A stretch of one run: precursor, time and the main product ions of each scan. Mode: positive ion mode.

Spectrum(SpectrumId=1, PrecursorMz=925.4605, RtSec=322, ions=[(134.059, 12), (220.034, 24), (313.275, 76), (314.275, 14), (514.294, 27), (532.302, 100), (533.317, 23), (645.823, 13), (743.369, 13), (778.390, 14), (906.461, 18), (922.010, 32), (923.022, 13), (925.465, 63)])

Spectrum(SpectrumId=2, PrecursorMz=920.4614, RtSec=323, ions=[(122.061, 22), (140.073, 16), (170.080, 16), (188.093, 18), (220.033, 12), (276.061, 24), (313.275, 100), (314.274, 25), (430.876, 11), (528.310, 35), (532.303, 37), (533.300, 19), (562.316, 16), (920.471, 50)])

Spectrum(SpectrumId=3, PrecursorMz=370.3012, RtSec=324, ions=[(85.031, 100), (143.994, 8), (144.104, 15), (183.952, 8), (222.960, 11), (268.215, 10), (268.260, 10), (276.993, 8), (311.220, 23), (322.192, 9), (340.131, 9), (358.015, 10), (368.227, 9), (368.285, 14)])

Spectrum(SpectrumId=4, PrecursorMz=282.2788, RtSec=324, ions=[(121.059, 8), (125.134, 8), (137.135, 9), (149.016, 8), (164.107, 9), (170.190, 7), (203.149, 9), (203.909, 8), (213.075, 10), (232.963, 7), (251.816, 12), (252.278, 8), (268.906, 8), (282.276, 100)])

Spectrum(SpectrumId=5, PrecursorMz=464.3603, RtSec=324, ions=[(184.067, 63), (206.924, 23), (296.298, 25), (326.307, 25), (362.312, 29), (397.308, 27), (426.326, 90), (427.327, 25), (428.350, 29), (429.271, 23), (444.336, 50), (446.341, 63), (447.355, 37), (462.336, 100)])

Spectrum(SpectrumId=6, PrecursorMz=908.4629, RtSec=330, ions=[(122.061, 17), (220.038, 18), (294.060, 13), (302.870, 11), (350.147, 15), (516.316, 98), (517.317, 41), (518.318, 14), (546.306, 10), (547.323, 11), (562.257, 12), (583.335, 10), (890.447, 12), (908.458, 100)])

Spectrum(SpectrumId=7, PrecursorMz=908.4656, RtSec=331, ions=[(140.067, 14), (152.077, 12), (170.075, 15), (220.035, 56), (268.048, 10), (276.060, 22), (350.152, 12), (361.068, 10), (438.288, 12), (516.308, 97), (517.301, 21), (518.316, 15), (834.483, 12), (908.460, 100)])

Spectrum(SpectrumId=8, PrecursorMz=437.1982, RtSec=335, ions=[(121.010, 6), (156.066, 7), (228.968, 5), (240.990, 7), (268.251, 5), (299.256, 100), (365.900, 5), (377.180, 6), (379.222, 6), (382.015, 6), (390.870, 6), (398.291, 7), (422.263, 19), (435.363, 9)])

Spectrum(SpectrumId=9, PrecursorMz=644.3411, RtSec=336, ions=[(136.922, 41), (154.932, 48), (172.944, 26), (190.953, 28), (195.960, 22), (213.967, 25), (521.260, 17), (539.280, 86), (540.277, 45), (557.284, 100), (558.286, 22), (580.297, 18), (598.310, 45), (616.317, 24)])

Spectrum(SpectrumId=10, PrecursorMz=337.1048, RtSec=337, ions=[(137.057, 11), (140.984, 6), (144.106, 9), (154.942, 7), (188.035, 10), (214.114, 8), (235.159, 9), (266.120, 11), (321.095, 9), (327.826, 6), (331.061, 5), (335.224, 14), (337.104, 100)])

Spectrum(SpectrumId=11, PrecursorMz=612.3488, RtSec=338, ions=[(122.062, 20), (170.084, 23), (188.093, 56), (220.037, 15), (294.072, 20), (313.273, 100), (514.314, 21), (527.264, 15), (528.298, 15), (529.291, 19), (532.304, 26), (580.329, 24), (598.335, 17), (612.347, 17)])

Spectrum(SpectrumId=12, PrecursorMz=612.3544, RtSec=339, ions=[(122.061, 24), (140.072, 21), (152.070, 34), (188.091, 71), (202.027, 19), (206.103, 27), (220.035, 24), (313.270, 100), (528.305, 50), (532.310, 37), (533.306, 22), (580.330, 35), (598.336, 27), (612.351, 42)])

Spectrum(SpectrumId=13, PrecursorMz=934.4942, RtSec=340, ions=[(122.062, 21), (134.062, 11), (188.089, 10), (220.035, 19), (255.050, 8), (276.070, 8), (308.910, 9), (377.048, 10), (430.189, 9), (464.311, 8), (542.328, 100), (543.331, 15), (545.354, 9), (572.324, 10)])

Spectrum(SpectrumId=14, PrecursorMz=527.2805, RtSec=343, ions=[(88.041, 8), (106.052, 9), (142.938, 100), (143.939, 5), (144.934, 7), (155.008, 5), (160.950, 5), (162.940, 5), (341.305, 25), (342.313, 16), (458.478, 5), (482.982, 6), (504.100, 5), (520.959, 5)])

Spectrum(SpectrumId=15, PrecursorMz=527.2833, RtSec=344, ions=[(99.079, 7), (132.094, 6), (140.074, 6), (142.939, 100), (163.116, 6), (173.030, 7), (341.282, 14), (341.326, 7), (347.875, 6), (348.928, 6), (354.294, 7), (424.186, 6), (479.003, 6), (527.287, 32)])

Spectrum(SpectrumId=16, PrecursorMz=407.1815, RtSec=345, ions=[(141.016, 5), (142.009, 7), (215.066, 7), (298.867, 5), (322.161, 7), (331.659, 6), (341.223, 6), (343.008, 9), (344.317, 8), (347.194, 7), (388.280, 9), (396.035, 6), (398.042, 6), (407.185, 100)])

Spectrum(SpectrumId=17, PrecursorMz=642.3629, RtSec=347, ions=[(136.922, 40), (172.943, 34), (190.952, 26), (195.955, 24), (213.970, 38), (339.288, 43), (539.278, 84), (540.273, 35), (557.286, 100), (558.284, 20), (575.296, 23), (593.308, 18), (598.310, 32), (616.323, 28)])

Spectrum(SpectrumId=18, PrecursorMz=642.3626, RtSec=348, ions=[(136.921, 17), (154.930, 20), (172.946, 24), (188.089, 22), (190.954, 32), (213.971, 33), (339.290, 45), (539.273, 64), (557.287, 100), (558.310, 37), (580.300, 17), (598.315, 39), (616.323, 34), (642.364, 39)])

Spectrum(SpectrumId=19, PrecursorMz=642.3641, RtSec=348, ions=[(154.930, 32), (172.942, 29), (190.955, 20), (213.969, 37), (339.286, 26), (539.273, 65), (540.276, 27), (557.282, 100), (558.288, 24), (558.314, 26), (598.315, 42), (616.321, 21), (621.319, 19), (642.365, 47)])

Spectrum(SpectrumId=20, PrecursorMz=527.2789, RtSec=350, ions=[(88.042, 4), (109.102, 4), (142.896, 6), (142.938, 100), (144.935, 10), (160.950, 9), (196.098, 6), (267.275, 7), (341.307, 14), (342.303, 5), (342.730, 4), (354.302, 5), (421.253, 6), (527.286, 13)])

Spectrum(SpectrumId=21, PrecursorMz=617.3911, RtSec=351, ions=[(245.932, 14), (274.935, 9), (277.087, 13), (287.946, 7), (289.946, 14), (313.273, 11), (351.959, 7), (393.971, 20), (476.000, 11), (477.991, 11), (540.011, 22), (558.021, 8), (580.333, 9), (617.394, 100)])

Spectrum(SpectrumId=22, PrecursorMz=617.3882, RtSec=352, ions=[(140.073, 7), (204.975, 9), (245.929, 7), (246.923, 7), (277.090, 14), (289.941, 9), (313.276, 9), (331.951, 8), (351.958, 6), (413.976, 9), (532.296, 8), (540.007, 9), (558.013, 8), (617.388, 100)])

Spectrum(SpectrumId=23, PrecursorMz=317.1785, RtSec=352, ions=[(85.031, 13), (131.002, 12), (136.935, 10), (138.024, 17), (149.012, 20), (156.027, 10), (165.043, 18), (167.025, 10), (184.049, 100), (268.294, 11), (271.140, 9), (298.275, 14), (298.310, 75), (299.314, 21)])

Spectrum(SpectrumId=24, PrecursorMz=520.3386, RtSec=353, ions=[(86.098, 14), (104.109, 36), (105.112, 11), (184.073, 100), (217.066, 9), (279.032, 11), (293.171, 8), (315.228, 9), (345.198, 9), (348.144, 9), (351.148, 9), (470.534, 10), (502.338, 12), (517.377, 12)])

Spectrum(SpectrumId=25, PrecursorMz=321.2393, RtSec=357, ions=[(127.040, 7), (136.933, 6), (137.047, 6), (153.126, 7), (154.948, 6), (177.128, 10), (190.959, 7), (213.066, 6), (221.188, 7), (227.789, 6), (283.068, 5), (285.230, 6), (319.219, 8), (321.238, 100)])

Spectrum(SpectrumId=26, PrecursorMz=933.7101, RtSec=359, ions=[(243.091, 6), (261.099, 4), (319.191, 7), (337.204, 43), (338.209, 8), (343.220, 8), (355.215, 89), (356.219, 14), (357.230, 3), (373.226, 14), (374.229, 5), (635.458, 100), (636.464, 44), (637.466, 9)])

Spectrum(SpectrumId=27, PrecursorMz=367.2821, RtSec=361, ions=[(139.087, 7), (159.117, 8), (160.098, 7), (184.070, 8), (188.906, 7), (197.106, 7), (303.183, 7), (321.211, 7), (325.206, 15), (326.200, 8), (341.242, 9), (342.193, 9), (343.210, 16), (367.281, 100)])

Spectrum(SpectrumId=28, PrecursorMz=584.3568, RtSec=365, ions=[(104.109, 11), (136.078, 16), (154.090, 20), (166.084, 9), (180.103, 21), (214.148, 11), (299.138, 100), (301.152, 40), (463.206, 9), (464.221, 25), (498.242, 11), (530.272, 11), (530.317, 11), (582.290, 12)])

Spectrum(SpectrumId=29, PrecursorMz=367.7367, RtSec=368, ions=[(85.103, 17), (104.110, 21), (167.043, 18), (172.949, 20), (198.969, 18), (216.977, 16), (257.138, 21), (275.151, 82), (277.154, 100), (286.162, 23), (297.166, 18), (298.166, 18), (313.207, 18), (331.217, 17)])

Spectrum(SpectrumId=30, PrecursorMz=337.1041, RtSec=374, ions=[(76.974, 7), (97.110, 8), (123.091, 7), (128.071, 7), (140.017, 7), (148.082, 8), (168.039, 8), (183.112, 8), (260.996, 8), (286.120, 7), (288.119, 11), (316.080, 8), (316.175, 7), (337.106, 100)])

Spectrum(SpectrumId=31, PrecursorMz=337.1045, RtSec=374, ions=[(91.051, 6), (125.021, 7), (177.017, 7), (192.964, 8), (211.101, 7), (230.058, 7), (247.085, 6), (285.192, 6), (287.140, 9), (288.102, 8), (319.318, 9), (326.927, 9), (335.221, 7), (337.100, 100)])

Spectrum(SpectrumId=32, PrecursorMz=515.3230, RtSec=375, ions=[(104.109, 14), (124.999, 4), (146.980, 5), (313.263, 6), (327.282, 4), (336.209, 3), (346.283, 3), (453.333, 3), (459.246, 27), (460.257, 6), (512.275, 3), (513.328, 4), (513.815, 6), (515.319, 100)])

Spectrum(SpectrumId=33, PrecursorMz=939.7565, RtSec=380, ions=[(321.210, 9), (322.212, 2), (339.221, 42), (340.224, 9), (345.237, 12), (357.231, 46), (358.234, 9), (359.236, 1), (375.242, 22), (376.244, 4), (639.489, 100), (640.493, 40), (641.496, 9), (643.480, 1)])

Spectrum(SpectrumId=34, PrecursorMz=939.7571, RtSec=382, ions=[(321.212, 10), (339.220, 46), (340.226, 9), (345.238, 6), (357.231, 54), (358.234, 11), (361.221, 2), (375.243, 25), (376.247, 5), (639.489, 100), (640.493, 41), (641.486, 9), (642.477, 2), (643.472, 2)])

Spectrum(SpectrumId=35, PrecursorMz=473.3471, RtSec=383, ions=[(85.033, 11), (121.101, 4), (137.106, 4), (321.202, 4), (322.220, 6), (323.226, 4), (339.201, 4), (340.215, 4), (345.240, 5), (397.178, 5), (409.189, 4), (429.212, 4), (435.999, 6), (473.346, 100)])

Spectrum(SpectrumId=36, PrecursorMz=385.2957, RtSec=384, ions=[(77.006, 8), (95.092, 6), (183.164, 7), (303.176, 7), (324.073, 6), (327.255, 7), (338.953, 6), (339.182, 7), (344.000, 6), (357.232, 8), (375.246, 8), (376.249, 7), (383.267, 6), (385.292, 100)])

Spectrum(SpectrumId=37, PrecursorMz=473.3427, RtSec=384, ions=[(85.028, 11), (117.093, 10), (183.072, 10), (296.207, 14), (371.258, 13), (395.238, 11), (395.737, 12), (421.727, 11), (422.741, 10), (429.229, 16), (432.034, 13), (464.170, 11), (470.389, 12), (473.346, 100)])

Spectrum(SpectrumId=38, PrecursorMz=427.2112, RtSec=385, ions=[(85.017, 25), (85.031, 100), (135.117, 13), (144.105, 20), (266.255, 14), (311.300, 11), (339.223, 17), (350.080, 10), (367.279, 21), (375.237, 11), (387.214, 10), (425.346, 25), (425.388, 15), (427.206, 37)])

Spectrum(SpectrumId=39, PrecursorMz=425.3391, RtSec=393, ions=[(80.951, 9), (85.031, 100), (86.034, 28), (140.068, 9), (144.102, 21), (145.067, 10), (182.085, 11), (212.988, 10), (229.121, 12), (324.935, 10), (360.311, 10), (367.279, 27), (422.895, 11), (425.338, 47)])

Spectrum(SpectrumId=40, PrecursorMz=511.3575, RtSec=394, ions=[(86.093, 8), (104.108, 38), (105.111, 5), (123.120, 6), (142.025, 9), (184.073, 100), (185.074, 9), (309.243, 6), (337.282, 6), (389.055, 5), (404.280, 6), (454.254, 6), (508.273, 5), (511.359, 36)])

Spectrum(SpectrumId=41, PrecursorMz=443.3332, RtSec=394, ions=[(136.076, 10), (182.079, 6), (290.129, 7), (290.281, 7), (290.982, 7), (377.346, 7), (395.075, 6), (407.787, 7), (410.344, 8), (420.324, 6), (434.770, 7), (440.372, 6), (441.328, 6), (443.334, 100)])

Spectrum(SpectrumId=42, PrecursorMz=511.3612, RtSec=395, ions=[(89.062, 9), (103.044, 5), (104.110, 34), (125.001, 21), (133.088, 7), (142.031, 9), (184.073, 100), (185.076, 19), (303.162, 6), (325.272, 8), (332.126, 6), (337.273, 8), (492.345, 6), (511.358, 38)])

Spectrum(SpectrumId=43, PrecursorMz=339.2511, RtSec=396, ions=[(144.105, 4), (153.129, 5), (187.009, 6), (224.139, 5), (237.119, 6), (257.191, 5), (269.704, 6), (280.263, 5), (283.027, 5), (285.168, 5), (293.213, 9), (337.055, 6), (337.105, 100), (339.249, 72)])

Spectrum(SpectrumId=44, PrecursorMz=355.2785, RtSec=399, ions=[(81.070, 9), (125.128, 7), (129.066, 10), (131.092, 7), (134.007, 6), (147.119, 10), (234.189, 7), (263.236, 13), (268.232, 6), (294.176, 6), (331.275, 7), (339.765, 8), (353.281, 7), (355.279, 100)])

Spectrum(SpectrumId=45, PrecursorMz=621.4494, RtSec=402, ions=[(245.937, 19), (246.918, 10), (267.943, 9), (287.950, 8), (289.940, 14), (331.956, 10), (351.965, 9), (393.971, 10), (455.987, 8), (475.994, 11), (477.989, 9), (540.005, 25), (558.016, 13), (619.441, 100)])

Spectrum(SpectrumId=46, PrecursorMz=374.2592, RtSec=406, ions=[(95.044, 8), (109.101, 7), (122.027, 7), (136.930, 7), (149.008, 16), (153.112, 8), (167.021, 7), (263.237, 11), (337.203, 9), (341.188, 7), (355.212, 11), (359.339, 16), (372.313, 10), (374.259, 100)])

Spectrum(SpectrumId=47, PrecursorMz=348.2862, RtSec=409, ions=[(82.946, 4), (153.021, 4), (175.097, 4), (268.161, 3), (285.174, 14), (286.182, 5), (287.026, 4), (289.154, 3), (303.184, 57), (304.188, 11), (307.317, 4), (339.180, 4), (339.205, 5), (348.285, 100)])

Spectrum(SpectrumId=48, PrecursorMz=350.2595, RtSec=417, ions=[(85.103, 3), (109.103, 3), (112.030, 39), (121.035, 12), (131.005, 5), (149.012, 5), (222.234, 3), (223.042, 5), (231.143, 42), (313.203, 3), (313.275, 3), (331.217, 15), (332.221, 3), (350.259, 100)])

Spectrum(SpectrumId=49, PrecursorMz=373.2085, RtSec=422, ions=[(109.101, 8), (112.031, 9), (131.001, 12), (231.150, 11), (233.081, 8), (313.205, 14), (315.017, 11), (331.218, 22), (350.258, 72), (350.754, 42), (351.258, 26), (357.224, 10), (370.782, 8), (373.209, 100)])

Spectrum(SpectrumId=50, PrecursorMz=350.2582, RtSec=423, ions=[(112.030, 10), (131.003, 9), (139.151, 4), (149.012, 17), (223.047, 14), (231.145, 4), (240.151, 7), (264.269, 4), (295.195, 6), (313.212, 6), (313.274, 13), (329.245, 4), (331.214, 37), (350.259, 100)])

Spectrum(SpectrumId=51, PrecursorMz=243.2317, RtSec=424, ions=[(81.075, 12), (85.091, 15), (85.105, 21), (95.089, 11), (97.100, 10), (103.077, 24), (107.080, 11), (111.114, 23), (116.099, 17), (123.113, 12), (125.102, 12), (131.106, 12), (195.173, 13), (243.229, 100)])

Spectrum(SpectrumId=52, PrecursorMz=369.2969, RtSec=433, ions=[(91.053, 10), (135.094, 6), (147.117, 16), (165.091, 7), (193.136, 12), (215.988, 7), (245.043, 7), (279.090, 10), (310.313, 8), (311.315, 6), (349.172, 8), (355.933, 12), (360.760, 8), (369.298, 100)])

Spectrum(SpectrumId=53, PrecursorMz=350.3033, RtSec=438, ions=[(86.010, 6), (121.967, 8), (161.001, 10), (234.193, 11), (239.247, 10), (281.154, 6), (297.090, 6), (306.130, 6), (325.207, 25), (326.218, 12), (330.141, 13), (343.204, 7), (344.221, 8), (350.302, 100)])

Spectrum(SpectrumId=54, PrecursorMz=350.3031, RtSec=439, ions=[(131.089, 6), (180.081, 7), (184.073, 6), (233.117, 6), (254.285, 6), (269.086, 4), (320.303, 5), (333.307, 5), (344.219, 6), (350.299, 100)])

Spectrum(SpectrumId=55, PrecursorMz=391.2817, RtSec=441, ions=[(90.977, 7), (136.936, 7), (166.990, 7), (184.071, 7), (264.249, 7), (268.129, 8), (289.107, 8), (304.228, 8), (325.214, 9), (331.262, 7), (345.208, 17), (359.018, 8), (363.215, 24), (391.283, 100)])

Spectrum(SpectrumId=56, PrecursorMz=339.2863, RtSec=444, ions=[(85.103, 3), (139.034, 3), (140.130, 3), (163.073, 2), (165.166, 3), (167.143, 3), (204.127, 2), (282.274, 3), (295.198, 3), (316.133, 3), (317.045, 4), (337.103, 30), (337.273, 20), (339.285, 100)])

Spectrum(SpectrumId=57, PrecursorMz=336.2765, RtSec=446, ions=[(80.953, 80), (135.118, 60), (163.076, 71), (168.876, 57), (175.017, 74), (191.024, 57), (196.136, 71), (203.115, 100), (214.129, 77), (232.886, 71), (265.170, 54), (331.198, 69), (334.262, 94), (336.279, 66)])

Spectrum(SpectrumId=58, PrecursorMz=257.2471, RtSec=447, ions=[(83.090, 12), (89.059, 14), (95.087, 13), (97.067, 10), (101.061, 7), (103.077, 9), (109.101, 9), (115.072, 10), (117.091, 11), (131.108, 10), (141.038, 8), (149.134, 10), (155.100, 7), (257.245, 100)])

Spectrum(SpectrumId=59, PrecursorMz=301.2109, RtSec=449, ions=[(82.077, 3), (83.089, 6), (89.065, 4), (95.087, 7), (97.092, 5), (120.054, 4), (168.148, 5), (240.238, 9), (257.253, 6), (258.252, 46), (258.919, 4), (266.314, 4), (276.258, 32), (301.210, 100)])

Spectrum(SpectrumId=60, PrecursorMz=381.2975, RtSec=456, ions=[(105.073, 7), (143.000, 7), (157.019, 7), (191.005, 10), (201.055, 10), (203.018, 10), (217.035, 16), (283.113, 7), (338.342, 13), (339.182, 25), (340.191, 8), (357.194, 34), (364.337, 7), (381.294, 100)])

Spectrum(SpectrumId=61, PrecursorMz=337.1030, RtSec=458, ions=[(83.089, 3), (145.016, 6), (165.161, 5), (168.868, 4), (170.148, 5), (184.886, 4), (209.011, 4), (213.032, 4), (239.059, 3), (287.745, 6), (293.126, 4), (308.895, 5), (321.311, 11), (337.106, 100)])

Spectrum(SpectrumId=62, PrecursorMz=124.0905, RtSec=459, ions=[(115.965, 13), (116.969, 3), (124.087, 100)])

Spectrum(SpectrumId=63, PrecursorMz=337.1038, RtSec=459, ions=[(103.077, 5), (222.087, 5), (238.897, 3), (260.124, 3), (261.107, 5), (279.866, 4), (285.225, 5), (293.019, 4), (309.894, 8), (335.225, 10), (337.105, 100)])

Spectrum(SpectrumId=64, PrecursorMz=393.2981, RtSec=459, ions=[(149.007, 9), (173.015, 11), (182.898, 9), (253.102, 7), (264.271, 11), (327.070, 10), (328.180, 6), (355.177, 6), (359.247, 8), (375.124, 6), (385.837, 8), (391.220, 7), (391.316, 13), (393.294, 100)])

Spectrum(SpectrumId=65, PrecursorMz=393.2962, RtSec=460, ions=[(85.030, 3), (111.043, 3), (122.032, 3), (139.150, 4), (183.062, 3), (191.179, 4), (193.965, 3), (236.235, 5), (313.179, 3), (333.195, 3), (375.342, 6), (378.331, 4), (391.314, 8), (393.297, 100)])

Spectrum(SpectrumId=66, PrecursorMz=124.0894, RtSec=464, ions=[(83.064, 10), (107.059, 5), (115.966, 5), (124.087, 100)])

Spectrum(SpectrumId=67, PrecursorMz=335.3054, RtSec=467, ions=[(128.955, 45), (139.086, 86), (158.994, 64), (177.008, 45), (196.069, 70), (233.226, 48), (271.209, 57), (315.995, 100), (318.296, 57)])

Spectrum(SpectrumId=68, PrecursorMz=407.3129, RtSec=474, ions=[(80.951, 4), (95.091, 8), (155.009, 7), (175.151, 5), (184.072, 15), (200.979, 5), (213.999, 6), (264.272, 15), (265.111, 5), (310.831, 7), (339.114, 5), (341.262, 6), (389.745, 7), (407.316, 100)])

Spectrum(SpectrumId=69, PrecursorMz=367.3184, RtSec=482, ions=[(184.890, 6), (200.935, 6), (208.887, 7), (268.162, 6), (301.003, 4), (314.059, 5), (365.133, 25), (365.295, 16), (367.316, 100)])

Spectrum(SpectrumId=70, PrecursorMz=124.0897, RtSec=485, ions=[(84.045, 2), (115.963, 2), (124.087, 100)])

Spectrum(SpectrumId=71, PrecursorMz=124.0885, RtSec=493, ions=[(84.048, 3), (84.948, 2), (109.078, 3), (116.962, 3), (124.087, 100)])

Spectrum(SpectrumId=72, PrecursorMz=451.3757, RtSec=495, ions=[(90.978, 6), (121.104, 6), (138.131, 14), (166.121, 7), (184.134, 16), (240.229, 6), (268.248, 7), (270.318, 27), (342.061, 6), (408.421, 11), (435.302, 8), (436.414, 26), (449.221, 7), (451.370, 100)])

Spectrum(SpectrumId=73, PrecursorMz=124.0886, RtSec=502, ions=[(83.063, 4), (84.046, 4), (124.087, 100)])

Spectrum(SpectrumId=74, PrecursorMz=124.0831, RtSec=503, ions=[(83.063, 2), (115.964, 1), (116.971, 1), (124.087, 100)])

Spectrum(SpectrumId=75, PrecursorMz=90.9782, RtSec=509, ions=[(79.003, 22), (79.945, 19), (88.008, 100)])

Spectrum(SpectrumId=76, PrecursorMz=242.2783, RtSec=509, ions=[(85.103, 38), (90.979, 100), (116.972, 42), (175.029, 37), (182.892, 40), (185.886, 46), (233.896, 35)])

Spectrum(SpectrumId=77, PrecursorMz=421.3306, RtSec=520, ions=[(149.025, 15), (158.971, 8), (181.085, 5), (184.890, 8), (216.923, 11), (218.912, 5), (225.167, 6), (266.988, 7), (352.806, 8), (358.835, 5), (377.219, 6), (419.241, 7), (419.339, 7), (421.326, 100)])

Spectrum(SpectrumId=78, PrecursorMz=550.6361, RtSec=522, ions=[(80.950, 38), (159.095, 28), (188.903, 27), (190.901, 29), (216.922, 43), (252.261, 24), (284.828, 22), (298.345, 100), (316.957, 42), (384.738, 22), (482.718, 35), (506.657, 33), (515.307, 27), (547.484, 27)])

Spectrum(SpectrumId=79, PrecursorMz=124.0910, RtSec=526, ions=[(83.061, 1), (84.038, 1), (115.965, 1), (116.971, 2), (124.087, 100)])

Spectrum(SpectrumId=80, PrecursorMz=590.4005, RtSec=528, ions=[(81.032, 8), (155.095, 7), (184.888, 9), (284.812, 12), (346.787, 12), (347.895, 9), (352.800, 8), (357.055, 7), (500.865, 8), (516.602, 8), (587.546, 100), (588.502, 17), (588.550, 57), (590.407, 99)])

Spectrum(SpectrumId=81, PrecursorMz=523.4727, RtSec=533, ions=[(83.088, 8), (184.886, 27), (188.905, 14), (190.899, 100), (208.914, 41), (212.241, 9), (226.947, 11), (264.269, 22), (320.863, 28), (357.051, 10), (388.851, 17), (453.350, 9), (508.473, 21), (523.469, 57)])

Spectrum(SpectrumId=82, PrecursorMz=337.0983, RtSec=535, ions=[(123.119, 3), (169.026, 3), (170.019, 5), (178.062, 7), (300.133, 5), (335.224, 3), (337.102, 100)])

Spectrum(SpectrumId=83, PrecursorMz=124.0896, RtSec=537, ions=[(82.997, 1), (83.061, 1), (102.958, 1), (115.965, 2), (124.088, 100)])

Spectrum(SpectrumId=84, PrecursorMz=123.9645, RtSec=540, ions=[(80.053, 20), (84.049, 41), (107.045, 28), (115.964, 33), (116.971, 74), (123.967, 100)])

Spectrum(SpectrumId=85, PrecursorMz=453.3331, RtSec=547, ions=[(80.949, 21), (187.031, 38), (216.920, 15), (226.953, 14), (238.088, 11), (255.217, 9), (269.840, 8), (284.804, 11), (327.012, 9), (381.339, 8), (406.754, 8), (436.414, 11), (450.324, 8), (453.331, 100)])

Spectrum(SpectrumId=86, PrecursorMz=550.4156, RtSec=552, ions=[(140.065, 36), (141.070, 22), (145.099, 26), (198.148, 33), (201.162, 23), (216.923, 61), (284.816, 26), (296.331, 37), (298.346, 59), (428.995, 22), (458.348, 40), (459.358, 24), (460.372, 23), (550.423, 100)])

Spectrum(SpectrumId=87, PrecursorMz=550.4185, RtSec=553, ions=[(80.951, 34), (90.978, 59), (99.047, 28), (100.998, 26), (209.032, 27), (218.914, 29), (222.107, 29), (223.096, 40), (241.275, 37), (291.150, 37), (298.350, 100), (299.364, 50), (477.815, 51), (547.278, 37)])

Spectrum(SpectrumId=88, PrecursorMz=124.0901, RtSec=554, ions=[(74.942, 1), (83.063, 5), (97.075, 1), (105.994, 1), (121.967, 1), (124.087, 100)])

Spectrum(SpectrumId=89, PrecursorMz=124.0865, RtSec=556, ions=[(107.011, 1), (124.087, 100)])

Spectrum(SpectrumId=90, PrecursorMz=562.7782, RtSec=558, ions=[(90.979, 15), (158.964, 85), (160.974, 11), (216.918, 11), (226.949, 100), (227.957, 15), (282.276, 25), (310.313, 26), (326.865, 16), (352.798, 14), (515.310, 11), (559.369, 16), (559.500, 20), (560.385, 16)])

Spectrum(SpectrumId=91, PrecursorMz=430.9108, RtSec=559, ions=[(90.978, 24), (115.092, 4), (120.992, 4), (158.966, 8), (165.090, 13), (178.095, 5), (203.042, 4), (221.813, 5), (226.950, 100), (261.226, 5), (395.764, 5), (429.286, 9), (429.317, 10), (429.372, 28)])

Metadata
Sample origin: Homo sapiens
Instrument: impact
Method: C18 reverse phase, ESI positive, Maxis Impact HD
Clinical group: healthy
Material: feces
Time: day 2
Extract: ethanol-water (9:1)
Dataset: Malawi Legume Study
